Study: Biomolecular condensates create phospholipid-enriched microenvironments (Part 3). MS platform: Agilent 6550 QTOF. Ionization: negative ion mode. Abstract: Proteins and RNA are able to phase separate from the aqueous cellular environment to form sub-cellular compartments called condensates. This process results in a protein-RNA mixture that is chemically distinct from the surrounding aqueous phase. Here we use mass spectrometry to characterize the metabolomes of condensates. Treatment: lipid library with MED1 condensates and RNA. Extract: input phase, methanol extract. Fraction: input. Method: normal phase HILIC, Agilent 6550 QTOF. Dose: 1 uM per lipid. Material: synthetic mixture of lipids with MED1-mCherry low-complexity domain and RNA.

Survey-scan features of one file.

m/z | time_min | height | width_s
1021.958 | 0.24 | 3.3e3 | 20
1094.929 | 0.38 | 3.2e3 | 5
994.936 | 0.43 | 3.3e3 | 13
1026.929 | 0.44 | 3.0e3 | 8
330.026 | 0.61 | 3.9e4 | 9
284.000 | 0.61 | 3.9e4 | 6
334.023 | 0.61 | 3.9e4 | 5
389.072 | 0.61 | 3.7e4 | 4
294.060 | 0.61 | 3.3e4 | 4
162.999 | 0.61 | 3.2e4 | 4
171.067 | 0.61 | 2.7e4 | 4
100.934 | 0.63 | 3.2e4 | 7
431.087 | 0.64 | 3.7e4 | 10
170.992 | 0.66 | 3.0e4 | 11
154.948 | 0.66 | 3.0e4 | 13
223.134 | 0.68 | 3.7e4 | 14
448.031 | 0.68 | 3.7e4 | 13
195.906 | 0.68 | 3.0e4 | 10
159.066 | 0.68 | 2.6e4 | 14
157.123 | 0.69 | 3.6e4 | 15
220.989 | 0.69 | 3.2e4 | 14
39.004 | 0.69 | 2.8e4 | 13
215.067 | 0.71 | 3.5e4 | 15
373.015 | 0.72 | 3.7e4 | 11
352.217 | 0.72 | 3.6e4 | 14
352.045 | 0.72 | 3.3e4 | 5
199.170 | 0.72 | 3.1e4 | 15
143.108 | 0.72 | 3.0e4 | 13
192.991 | 0.72 | 2.8e4 | 14
135.971 | 0.74 | 2.9e4 | 13
100.004 | 0.77 | 3.3e4 | 13
272.064 | 0.79 | 3.1e4 | 12
244.989 | 0.79 | 2.9e4 | 13
102.951 | 0.87 | 4.0e4 | 6
400.896 | 0.89 | 3.6e4 | 5
421.941 | 1.04 | 3.7e4 | 17
633.293 | 1.06 | 3.7e4 | 14
213.965 | 1.06 | 2.7e4 | 9
609.327 | 1.07 | 3.8e4 | 10
323.169 | 1.09 | 3.2e4 | 10
433.105 | 1.09 | 2.6e4 | 5
309.164 | 1.14 | 3.9e4 | 10
396.145 | 1.14 | 3.6e4 | 7
410.161 | 1.14 | 2.7e4 | 5
146.986 | 1.14 | 2.3e4 | 8
162.914 | 1.16 | 2.9e4 | 4
298.035 | 1.17 | 2.8e4 | 9
197.049 | 1.17 | 2.6e4 | 8
244.989 | 1.17 | 2.4e4 | 15
982.992 | 1.17 | 2.1e4 | 8
211.027 | 1.17 | 1.8e4 | 6
235.953 | 1.17 | 1.7e4 | 6
174.005 | 1.19 | 3.9e4 | 5
194.990 | 1.19 | 3.9e4 | 19
183.033 | 1.19 | 3.5e4 | 6
185.026 | 1.19 | 3.5e4 | 4
155.071 | 1.19 | 3.2e4 | 11
140.986 | 1.19 | 2.9e4 | 6
218.986 | 1.19 | 2.8e4 | 15
130.993 | 1.19 | 2.7e4 | 15
276.995 | 1.19 | 2.2e4 | 31
199.027 | 1.19 | 2.2e4 | 5
326.992 | 1.19 | 2.0e4 | 15
425.042 | 1.19 | 1.8e4 | 6
341.005 | 1.19 | 1.7e4 | 7
433.075 | 1.21 | 2.9e4 | 5
447.091 | 1.21 | 2.5e4 | 5
475.122 | 1.21 | 2.5e4 | 5
448.063 | 1.21 | 2.4e4 | 4
215.023 | 1.21 | 2.3e4 | 6
226.993 | 1.21 | 2.3e4 | 12
373.011 | 1.21 | 1.7e4 | 7
448.028 | 1.21 | 1.4e4 | 5
245.986 | 1.22 | 2.7e4 | 16
349.007 | 1.22 | 1.4e4 | 5
340.003 | 1.24 | 3.0e4 | 8
340.045 | 1.24 | 2.7e4 | 7
639.255 | 1.24 | 2.3e4 | 7
346.004 | 1.24 | 1.8e4 | 5
191.001 | 1.24 | 1.8e4 | 9
374.014 | 1.24 | 1.2e4 | 4
234.989 | 1.25 | 3.6e4 | 19
376.059 | 1.25 | 3.5e4 | 6
235.006 | 1.25 | 3.4e4 | 18
347.005 | 1.25 | 2.8e4 | 31
132.900 | 1.25 | 2.3e4 | 29
206.011 | 1.25 | 2.2e4 | 14
116.929 | 1.25 | 2.1e4 | 30
137.892 | 1.25 | 2.0e4 | 5
252.015 | 1.25 | 1.9e4 | 6
329.036 | 1.27 | 2.4e4 | 4
765.368 | 1.27 | 2.2e4 | 7
422.229 | 1.29 | 3.8e4 | 8
962.325 | 1.29 | 3.4e4 | 7
737.328 | 1.29 | 3.3e4 | 5
714.301 | 1.30 | 3.8e4 | 8
935.980 | 1.30 | 3.7e4 | 5
935.307 | 1.30 | 3.5e4 | 8
580.215 | 1.30 | 3.4e4 | 6
356.172 | 1.30 | 1.7e4 | 4
630.206 | 1.32 | 2.9e4 | 7
931.038 | 1.32 | 2.4e4 | 6
757.313 | 1.32 | 2.3e4 | 5
562.226 | 1.32 | 2.3e4 | 5
730.291 | 1.32 | 1.7e4 | 5
783.994 | 1.34 | 3.9e4 | 5
818.486 | 1.35 | 3.8e4 | 9
218.964 | 1.35 | 1.8e4 | 11
564.343 | 1.37 | 3.9e4 | 6
596.333 | 1.37 | 3.7e4 | 5
481.222 | 1.37 | 3.3e4 | 4
649.047 | 1.37 | 1.7e4 | 10
241.144 | 1.37 | 1.7e4 | 7
207.139 | 1.39 | 2.9e4 | 23
605.259 | 1.39 | 1.6e4 | 8
137.892 | 1.39 | 1.5e4 | 18
632.293 | 1.39 | 1.4e4 | 13
860.534 | 1.40 | 3.0e4 | 8
530.250 | 1.40 | 2.5e4 | 5
352.010 | 1.42 | 3.9e4 | 11
415.008 | 1.42 | 2.6e4 | 8
700.435 | 1.44 | 3.2e4 | 9
546.254 | 1.44 | 2.1e4 | 4
214.970 | 1.44 | 1.6e4 | 13
535.247 | 1.45 | 2.9e4 | 7
280.151 | 1.45 | 2.1e4 | 7
672.404 | 1.45 | 1.8e4 | 4
185.014 | 1.45 | 1.5e4 | 15
351.046 | 1.47 | 3.4e4 | 24
551.241 | 1.47 | 3.2e4 | 8
520.025 | 1.47 | 2.8e4 | 4
355.062 | 1.47 | 2.7e4 | 6
362.172 | 1.47 | 2.6e4 | 5
365.246 | 1.47 | 2.5e4 | 9
434.267 | 1.47 | 2.3e4 | 9
370.289 | 1.47 | 2.0e4 | 5
442.212 | 1.47 | 1.6e4 | 6
165.980 | 1.49 | 3.3e4 | 9
157.124 | 1.49 | 2.8e4 | 6
271.227 | 1.49 | 2.6e4 | 4
547.184 | 1.49 | 1.7e4 | 4
354.010 | 1.49 | 1.4e4 | 5
448.173 | 1.50 | 3.6e4 | 7
346.158 | 1.50 | 3.3e4 | 11
488.237 | 1.50 | 3.0e4 | 11
341.269 | 1.50 | 2.9e4 | 10
436.280 | 1.50 | 2.2e4 | 7
327.181 | 1.50 | 2.0e4 | 10
313.238 | 1.52 | 3.3e4 | 10
351.225 | 1.52 | 2.3e4 | 4
121.030 | 1.52 | 2.2e4 | 5
418.272 | 1.52 | 2.2e4 | 9
241.144 | 1.52 | 1.9e4 | 11
209.155 | 1.53 | 3.2e4 | 5
234.158 | 1.53 | 2.3e4 | 6
237.149 | 1.53 | 1.9e4 | 6
349.007 | 1.53 | 1.4e4 | 8
402.277 | 1.55 | 3.3e4 | 8
363.159 | 1.55 | 3.1e4 | 6
335.043 | 1.55 | 3.1e4 | 10
314.067 | 1.55 | 2.8e4 | 17
118.993 | 1.55 | 2.2e4 | 9
223.134 | 1.55 | 2.1e4 | 22
219.103 | 1.55 | 1.9e4 | 6
300.010 | 1.55 | 1.9e4 | 4
487.231 | 1.55 | 1.5e4 | 11
324.966 | 1.57 | 3.9e4 | 6
308.185 | 1.57 | 3.0e4 | 6
144.992 | 1.57 | 2.9e4 | 10
218.964 | 1.57 | 2.9e4 | 10
194.991 | 1.57 | 2.2e4 | 10
192.990 | 1.57 | 1.9e4 | 6
358.023 | 1.57 | 1.8e4 | 9
327.254 | 1.57 | 1.7e4 | 10
607.158 | 1.57 | 1.6e4 | 10
130.992 | 1.57 | 1.6e4 | 7
218.985 | 1.57 | 1.6e4 | 6
180.990 | 1.57 | 1.6e4 | 5
621.129 | 1.58 | 3.8e4 | 15
288.006 | 1.58 | 3.7e4 | 16
220.937 | 1.58 | 3.5e4 | 4
329.038 | 1.58 | 3.2e4 | 18
367.989 | 1.58 | 2.4e4 | 6
171.067 | 1.58 | 2.2e4 | 6
326.991 | 1.58 | 2.1e4 | 7
273.095 | 1.58 | 2.0e4 | 6
244.987 | 1.58 | 2.0e4 | 8
273.130 | 1.58 | 1.9e4 | 8
206.013 | 1.58 | 1.8e4 | 11
433.220 | 1.58 | 1.8e4 | 7
329.233 | 1.58 | 1.5e4 | 5
643.110 | 1.58 | 1.5e4 | 6
349.141 | 1.58 | 1.5e4 | 5
236.130 | 1.58 | 1.3e4 | 5
374.928 | 1.60 | 3.8e4 | 5
627.137 | 1.60 | 3.7e4 | 15
386.947 | 1.60 | 3.3e4 | 4
259.020 | 1.60 | 2.7e4 | 4
366.997 | 1.60 | 2.6e4 | 6
132.954 | 1.60 | 2.5e4 | 19
